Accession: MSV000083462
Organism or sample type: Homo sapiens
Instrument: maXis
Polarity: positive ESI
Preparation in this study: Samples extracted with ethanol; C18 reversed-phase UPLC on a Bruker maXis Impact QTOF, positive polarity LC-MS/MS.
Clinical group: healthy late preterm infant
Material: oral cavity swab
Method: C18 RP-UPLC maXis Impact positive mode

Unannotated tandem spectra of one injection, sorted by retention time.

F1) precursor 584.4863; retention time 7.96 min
strong (>30%): 177.1168 133.0889 89.0623
medium (5-30%): 584.4805 567.4631 372.2431 371.2333 267.1621 197.2302 134.0934

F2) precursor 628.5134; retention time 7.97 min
strong (>30%): 325.2048 177.1164 133.0900 89.0630
medium (5-30%): 625.0496 611.4804 415.2664 337.1102 333.2824 289.2565

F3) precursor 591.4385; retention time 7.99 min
strong (>30%): 589.4415 412.3748 411.3713
weak (<5%): 413.3766

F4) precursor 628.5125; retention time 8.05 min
strong (>30%): 177.1165 133.0893 89.0622
medium (5-30%): 628.5134 611.4883 329.3142 325.2067 285.2877 221.1440 85.1056

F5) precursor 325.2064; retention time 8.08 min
strong (>30%): 325.2073
medium (5-30%): 269.1442 186.2255 137.0027 95.0895

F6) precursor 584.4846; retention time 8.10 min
strong (>30%): 177.1172 133.0892 89.0617
medium (5-30%): 581.2969 567.4622 558.0212 395.2133 371.2382 337.1114 309.0576

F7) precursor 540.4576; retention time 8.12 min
strong (>30%): 523.4293 497.2917 177.1176 133.0886 89.0625
medium (5-30%): 538.3277 537.2714 197.2340 149.0616 115.0774

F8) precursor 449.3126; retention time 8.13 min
strong (>30%): 449.3117
medium (5-30%): 447.3134 435.3617 362.2657 239.1532 133.0881 89.0630 85.1041
weak (<5%): 321.2493 151.0997

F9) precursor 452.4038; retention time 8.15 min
strong (>30%): 449.3144 417.3438 177.1175 149.0642 133.0883 89.0618
medium (5-30%): 450.3137 305.2552 105.0345 85.1046

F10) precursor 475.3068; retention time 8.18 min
strong (>30%): 363.1798 307.1156 251.0516
medium (5-30%): 419.2426 364.1824 308.1194 252.0539 89.0270
weak (<5%): 472.3866

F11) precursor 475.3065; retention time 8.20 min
strong (>30%): 363.1797 307.1165 251.0527
medium (5-30%): 473.3467 472.3559 419.2447 364.1824 308.1205 252.0552 147.1212

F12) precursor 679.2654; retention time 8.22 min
strong (>30%): 365.1427 337.1116
medium (5-30%): 366.1465 338.1142

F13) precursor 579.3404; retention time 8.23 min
strong (>30%): 263.0009 235.0050 180.9937
medium (5-30%): 319.0639 264.0038 244.9898 237.0574 219.0098 199.0044 162.9832

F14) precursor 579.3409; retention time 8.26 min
strong (>30%): 263.0006 235.0050 180.9937
medium (5-30%): 319.0639 264.0039 244.9895 237.0573 219.0102 216.9936 199.0045

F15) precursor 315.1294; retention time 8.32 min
strong (>30%): 149.0632
medium (5-30%): 150.0658 105.0354

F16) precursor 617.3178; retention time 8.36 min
strong (>30%): 617.3170 540.0152 315.1024
medium (5-30%): 561.2538 558.0278 477.9963 393.9775 269.1410 259.0391 179.0723

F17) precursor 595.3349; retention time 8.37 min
strong (>30%): 180.9933
medium (5-30%): 593.3771 409.1335 353.0680 262.9992 199.0049 162.9841 155.0727 99.0101 98.9848

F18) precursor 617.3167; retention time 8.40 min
strong (>30%): 617.3171 540.0143 315.1042
medium (5-30%): 561.2547 558.0258 477.9995 389.1762 269.1418 259.0398 179.0730

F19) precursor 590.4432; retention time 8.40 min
strong (>30%): 588.4249 587.4232
medium (5-30%): 180.9925 175.1355 157.1273 117.0940 115.0780 99.0833 87.0464
weak (<5%): 108.0878

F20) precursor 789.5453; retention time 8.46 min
strong (>30%): 789.5493
medium (5-30%): 787.9424 787.5349 551.3324 475.3300 365.1461 337.1125 185.0813 184.0771
weak (<5%): 787.4702

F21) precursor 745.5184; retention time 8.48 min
strong (>30%): 745.5198
medium (5-30%): 743.4820 310.2860 184.0766
weak (<5%): 743.5783 603.5417 433.3370 365.1384 337.1080 309.2877

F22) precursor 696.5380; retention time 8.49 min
strong (>30%): 309.2845
medium (5-30%): 310.2880 133.0883
weak (<5%): 696.5406

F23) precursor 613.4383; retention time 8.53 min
strong (>30%): 613.4385
medium (5-30%): 611.9188 611.4161
weak (<5%): 611.3223 317.1762 311.2902 310.2883 309.2859 133.0875

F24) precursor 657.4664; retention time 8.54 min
strong (>30%): 657.4631
medium (5-30%): 655.4644 655.3962 339.1123 338.1118 337.1062 319.1432 261.1125 177.1171 89.0607

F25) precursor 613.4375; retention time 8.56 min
strong (>30%): 613.4378 611.9174 611.4125
medium (5-30%): 317.1788
weak (<5%): 610.3336 277.1859 133.0889

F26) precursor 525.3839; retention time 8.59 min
strong (>30%): 525.3841
medium (5-30%): 523.3698 522.6007
weak (<5%): 523.6108 522.3623 175.1222

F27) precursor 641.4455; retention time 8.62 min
strong (>30%): 641.4467
medium (5-30%): 337.1105 325.2036
weak (<5%): 505.3429 447.3023 389.2576 326.2088 303.1468 175.1389 117.0943

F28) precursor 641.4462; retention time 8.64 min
strong (>30%): 641.4467
medium (5-30%): 337.1109 325.2049
weak (<5%): 638.4175 447.3042 389.2537 303.1465 233.1759 175.1396 117.0938

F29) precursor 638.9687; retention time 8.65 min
strong (>30%): 447.3038 337.1091 325.2046 117.0938
medium (5-30%): 637.4625 505.3422 389.2574 326.2085 233.1776 175.1358

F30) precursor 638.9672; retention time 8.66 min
strong (>30%): 337.1074 325.2019
medium (5-30%): 637.4408 505.3439 447.3039 389.2530 338.1116 233.1772 117.0931 115.0785

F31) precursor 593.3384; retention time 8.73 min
strong (>30%): 593.3386
medium (5-30%): 591.4066 538.2789 537.2728 481.2133 463.1985 157.1245 101.0624
weak (<5%): 391.2082 95.0926

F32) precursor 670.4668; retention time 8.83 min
strong (>30%): 670.4669
weak (<5%): 563.3855 505.3459 447.3008 407.2105 389.2583 365.1428 175.1348 157.1069 117.0933

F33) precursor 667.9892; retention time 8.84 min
strong (>30%): 665.5007 621.4283 563.3881 505.3394 447.2975 389.2558 365.1400 175.1362 157.1068 117.0933

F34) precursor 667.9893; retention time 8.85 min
strong (>30%): 621.4291 563.3856 447.3001 389.2542 365.1435 325.2008 233.1793 186.1294 175.1365 117.0940

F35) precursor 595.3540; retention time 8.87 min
strong (>30%): 593.3389
medium (5-30%): 595.3535 538.2770 537.2757 481.2121 463.2005
weak (<5%): 539.2892 199.1353

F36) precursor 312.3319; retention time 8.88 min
strong (>30%): 312.3311 149.0621
medium (5-30%): 105.0353 88.0772
weak (<5%): 310.3160 85.1041

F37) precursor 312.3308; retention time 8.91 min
strong (>30%): 312.3318 149.0623 105.0356
medium (5-30%): 150.0660 116.9746 88.0772

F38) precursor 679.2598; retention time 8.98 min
strong (>30%): 365.1418 337.1100
medium (5-30%): 366.1449 338.1146

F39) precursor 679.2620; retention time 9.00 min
strong (>30%): 365.1414 337.1090
medium (5-30%): 366.1439 338.1104
weak (<5%): 175.1354 117.0927 108.0889 87.0463

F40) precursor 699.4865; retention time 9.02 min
strong (>30%): 699.4868
weak (<5%): 621.4285 563.3846 505.3407 447.2974 389.2557 331.2130 186.1259 175.1357 117.0929

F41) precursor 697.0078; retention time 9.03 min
strong (>30%): 695.4756 621.4276 563.3846 505.3413 447.2976 389.2561 233.1783 175.1347 157.1055 117.0938

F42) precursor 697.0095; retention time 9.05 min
strong (>30%): 694.4662 679.4655 621.4232 563.3817 505.3420 447.3021 389.2566 331.2143 175.1382 117.0934

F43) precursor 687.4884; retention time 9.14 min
strong (>30%): 684.9639 684.4624 387.2419 117.0915 115.0780
medium (5-30%): 685.4626 445.2809 329.1963 185.1192 173.1197

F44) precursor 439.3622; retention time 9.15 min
strong (>30%): 439.3630
medium (5-30%): 437.3438 421.3526 301.2253 287.2429 233.1944 233.1553 187.1534 149.1348 149.0979

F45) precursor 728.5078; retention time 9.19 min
strong (>30%): 728.5096
medium (5-30%): 726.1784 725.8444 725.4996 389.2561 117.0934
weak (<5%): 724.9748 563.3822 447.2977 186.1256

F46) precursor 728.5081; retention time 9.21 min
strong (>30%): 728.5082
medium (5-30%): 725.8421 725.5026 117.0923
weak (<5%): 726.1716 724.9810 563.3821 505.3404 447.2994 175.1356

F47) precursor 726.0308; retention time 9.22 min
strong (>30%): 724.4783 724.4055 723.4026 621.4273 505.3401 447.2969 389.2570 233.1791 175.1362 117.0936

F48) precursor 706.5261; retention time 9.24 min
strong (>30%): 365.1409 117.0930
medium (5-30%): 702.9637 366.1433 184.0766 175.1357 157.1248 115.0767 108.0876 87.0460

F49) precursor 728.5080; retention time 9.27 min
strong (>30%): 728.5072
medium (5-30%): 725.8392
weak (<5%): 726.1754 725.5060 563.3834 505.3404 447.2952 389.2558 337.1096 117.0931

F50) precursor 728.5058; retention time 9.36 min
strong (>30%): 728.5064 726.5056 726.1774 725.8408 725.5033
medium (5-30%): 726.9915 726.8483 447.2974 337.1097 115.0760

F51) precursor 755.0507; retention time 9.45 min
strong (>30%): 679.4674 621.4293 563.3798 505.3385 447.2979 389.2554 186.1266 175.1356 157.1065 117.0931

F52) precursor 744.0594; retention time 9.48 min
strong (>30%): 679.4682 621.4227 563.3809 505.3412 447.2983 389.2562 175.1354 157.1244 117.0931 115.0773

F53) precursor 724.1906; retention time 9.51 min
strong (>30%): 721.4951 720.9920 720.4930 679.4642 505.3436 496.3342 447.2977 438.2907 409.2765 117.0938

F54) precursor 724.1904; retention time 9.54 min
strong (>30%): 721.4916 720.9885 505.3409 496.3345 467.3115 447.2991 438.2913 409.2712 175.1345 117.0935

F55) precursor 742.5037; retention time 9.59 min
strong (>30%): 742.5052
medium (5-30%): 87.0464
weak (<5%): 737.5160 679.4650 603.5425 563.3801 505.3394 447.2992 203.1310 117.0932

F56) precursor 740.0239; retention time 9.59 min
strong (>30%): 737.4972 679.4684 621.4260 603.5381 475.2945 417.2506 203.1291 175.1340 117.0935 87.0461

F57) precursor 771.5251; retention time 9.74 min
strong (>30%): 771.5254
medium (5-30%): 679.4659 621.4262 563.3832 505.3376 389.2570 175.1355 117.0928 115.0780 87.0457

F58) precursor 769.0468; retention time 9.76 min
strong (>30%): 737.5094 533.3405 475.2892 417.2469 200.1249 184.0740 175.1355 157.1212 117.0935 87.0465

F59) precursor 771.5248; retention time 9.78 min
strong (>30%): 771.5244
medium (5-30%): 737.5135 447.2977 117.0923 99.0827 87.0464
weak (<5%): 679.4701 563.3853 389.2534 175.1348

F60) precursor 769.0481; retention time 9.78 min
strong (>30%): 475.2918 417.2444 389.2580 233.1782 200.1244 175.1357 157.1253 117.0932 115.0780 87.0459

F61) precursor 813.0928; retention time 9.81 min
strong (>30%): 679.4661 621.4257 563.3808 505.3398 447.2969 389.2551 233.1772 186.1262 175.1355 117.0918

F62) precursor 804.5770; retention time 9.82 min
strong (>30%): 802.8955 679.4679 621.4233 563.3818 505.3385 447.2983 389.2549 233.1774 175.1340 117.0931

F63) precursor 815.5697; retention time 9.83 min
strong (>30%): 815.5697
medium (5-30%): 621.4235 563.3811 505.3388 447.2971 117.0932
weak (<5%): 737.5081 679.4714 389.2548 186.1262

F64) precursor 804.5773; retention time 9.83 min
strong (>30%): 802.8939 679.4646 621.4226 563.3808 505.3391 447.2952 389.2551 233.1772 175.1356 117.0927

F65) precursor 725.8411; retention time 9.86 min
strong (>30%): 725.8396
medium (5-30%): 621.4246 525.3549 496.3365 467.3141 447.2939 438.2877 409.2725 175.1334 117.0934

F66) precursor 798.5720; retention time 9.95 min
strong (>30%): 679.4708 467.3149 447.2990 438.2940 175.1350 157.1253 117.0927 115.0781 99.0814 87.0468

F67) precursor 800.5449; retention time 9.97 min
strong (>30%): 800.5461
medium (5-30%): 737.5092 621.4215 563.3799 447.2971 389.2551 175.1354 157.1249 117.0922 87.0460

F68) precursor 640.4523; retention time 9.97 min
strong (>30%): 640.4504
medium (5-30%): 337.1078 325.2009
weak (<5%): 637.4476 621.4167 338.1133 326.2062 173.1567 115.1123 115.0784

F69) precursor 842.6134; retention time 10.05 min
strong (>30%): 737.5082 679.4665 621.4235 563.3809 505.3399 447.2972 389.2549 186.1268 175.1354 117.0924

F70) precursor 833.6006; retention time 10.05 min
strong (>30%): 679.4658 621.4238 563.3799 505.3386 447.2971 389.2537 175.1348 157.1245 117.0925 115.0767

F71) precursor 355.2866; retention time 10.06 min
strong (>30%): 355.2856
medium (5-30%): 355.4218 354.4082 354.3756

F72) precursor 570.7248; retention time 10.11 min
strong (>30%): 570.7239
medium (5-30%): 563.3790 447.2964 307.1104 261.1356 249.0661 232.1187 203.0955 175.0705 174.0721

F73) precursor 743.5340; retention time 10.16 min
strong (>30%): 505.3386 467.3147 447.2970 438.2927 409.2708 389.2552 380.2493 186.1253 175.1341 117.0925

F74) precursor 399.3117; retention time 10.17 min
strong (>30%): 399.3128
medium (5-30%): 379.3238 118.9674 116.9758 115.9654 95.0849
weak (<5%): 339.2897 135.1191 109.0993 97.1029

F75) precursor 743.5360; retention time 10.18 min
strong (>30%): 737.5055 679.4688 563.3815 496.3359 467.3119 447.2975 438.2933 389.2535 157.1245 117.0911

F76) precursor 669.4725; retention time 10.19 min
strong (>30%): 669.4720
medium (5-30%): 365.1391 325.1999 173.1540
weak (<5%): 666.4802 666.4425 622.0397 371.2495 339.2938 311.2213

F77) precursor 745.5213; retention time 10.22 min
strong (>30%): 745.5206
medium (5-30%): 737.5078 525.3528 505.3401 496.3324 467.3149 447.2946 438.2930 409.2735 117.0930

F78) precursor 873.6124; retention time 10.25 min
strong (>30%): 873.6116
medium (5-30%): 737.5059 679.4648 621.4232 563.3802 505.3396 447.2964 389.2542 175.1350 117.0925

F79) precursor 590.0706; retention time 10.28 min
strong (>30%): 590.0701
medium (5-30%): 563.3806 505.3397 447.2990 389.2541 365.1455 249.0655 203.0949 174.0750
weak (<5%): 261.1356

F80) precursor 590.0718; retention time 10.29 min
strong (>30%): 590.0710
medium (5-30%): 563.3829 505.3396 447.2968 389.2539 249.0673 232.1153 203.0954 174.0746 155.0796

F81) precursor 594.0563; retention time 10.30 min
strong (>30%): 591.0750 590.7413 590.4017
medium (5-30%): 591.4052 563.3823 423.1904 307.1066 249.0647 203.0949 174.0745

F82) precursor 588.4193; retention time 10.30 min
strong (>30%): 563.3787 505.3383 447.2975 409.2724 389.2552 249.0626 232.1166 203.0958 174.0741 155.0808

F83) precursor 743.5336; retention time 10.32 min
strong (>30%): 737.5073 505.3394 496.3363 467.3137 447.2969 438.2914 409.2694 389.2561 175.1346 117.0922

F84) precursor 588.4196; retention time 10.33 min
strong (>30%): 563.3813 505.3376 447.2936 438.2908 389.2533 232.1156 203.0963 174.0723 155.0798 117.0933

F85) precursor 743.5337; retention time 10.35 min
strong (>30%): 737.5076 621.4215 563.3799 496.3330 467.3148 447.2953 438.2929 409.2698 175.1354 117.0921

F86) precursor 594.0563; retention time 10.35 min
strong (>30%): 591.0745 590.7398 174.0736
medium (5-30%): 591.4128 590.4075 563.3799 365.1505 307.1074 247.0470 232.1169

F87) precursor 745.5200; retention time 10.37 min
strong (>30%): 745.5202
medium (5-30%): 737.5069 679.4641 525.3544 496.3366 467.3120 447.2969 438.2922 409.2693 117.0930

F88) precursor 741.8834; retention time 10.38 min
strong (>30%): 737.5072 679.4633 563.3825 505.3356 496.3329 467.3123 447.2943 438.2927 409.2697 117.0924

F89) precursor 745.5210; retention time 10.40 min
strong (>30%): 745.5204
medium (5-30%): 737.5062 679.4653 563.3800 525.3572 496.3342 467.3133 447.2966 438.2927 409.2706

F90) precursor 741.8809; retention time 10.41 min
strong (>30%): 737.5076 679.4685 496.3346 467.3150 447.2971 438.2915 409.2696 389.2549 380.2508 117.0928

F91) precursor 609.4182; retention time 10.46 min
strong (>30%): 609.4189
medium (5-30%): 563.3798 505.3366 447.2958 389.2540 249.0632 232.1181 203.0958 174.0737 117.0918

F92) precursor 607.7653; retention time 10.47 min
strong (>30%): 563.3782 505.3386 447.2951 438.2924 409.2725 389.2547 232.1152 175.1353 174.0742 117.0933

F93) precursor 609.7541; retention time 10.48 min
strong (>30%): 609.7526
medium (5-30%): 563.3795 505.3357 447.2964 409.2733 389.2534 174.0751
weak (<5%): 307.1067 232.1174 117.0922

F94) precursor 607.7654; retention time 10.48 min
strong (>30%): 563.3803 505.3406 467.3124 447.2994 438.2904 389.2542 232.1171 203.0958 155.0815 117.0927

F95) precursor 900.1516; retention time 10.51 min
strong (>30%): 795.5507 737.5074 679.4655 621.4229 563.3803 505.3401 447.2961 233.1771 175.1346 117.0921

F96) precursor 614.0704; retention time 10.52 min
strong (>30%): 610.7584 563.3795 423.1923 365.1492 307.1065 249.0636 247.0501 232.1149 203.0953 174.0732

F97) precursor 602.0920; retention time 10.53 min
strong (>30%): 563.3789 505.3364 467.3131 447.2965 438.2930 409.2711 389.2526 380.2512 175.1365 117.0926

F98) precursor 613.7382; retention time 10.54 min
strong (>30%): 610.7574 610.4213 610.0884 365.1461 249.0631 232.1153 203.0967 174.0739
medium (5-30%): 247.0508 175.0721

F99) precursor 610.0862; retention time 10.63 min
strong (>30%): 610.0871
medium (5-30%): 563.3817 505.3331 447.2947 389.2534 249.0655 175.1346 175.0709 174.0715 117.0923

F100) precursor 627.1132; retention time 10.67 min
strong (>30%): 624.0396 563.3784 505.3361 447.2941
medium (5-30%): 621.4238 467.3129 409.2717 389.2544 175.1347 117.0920
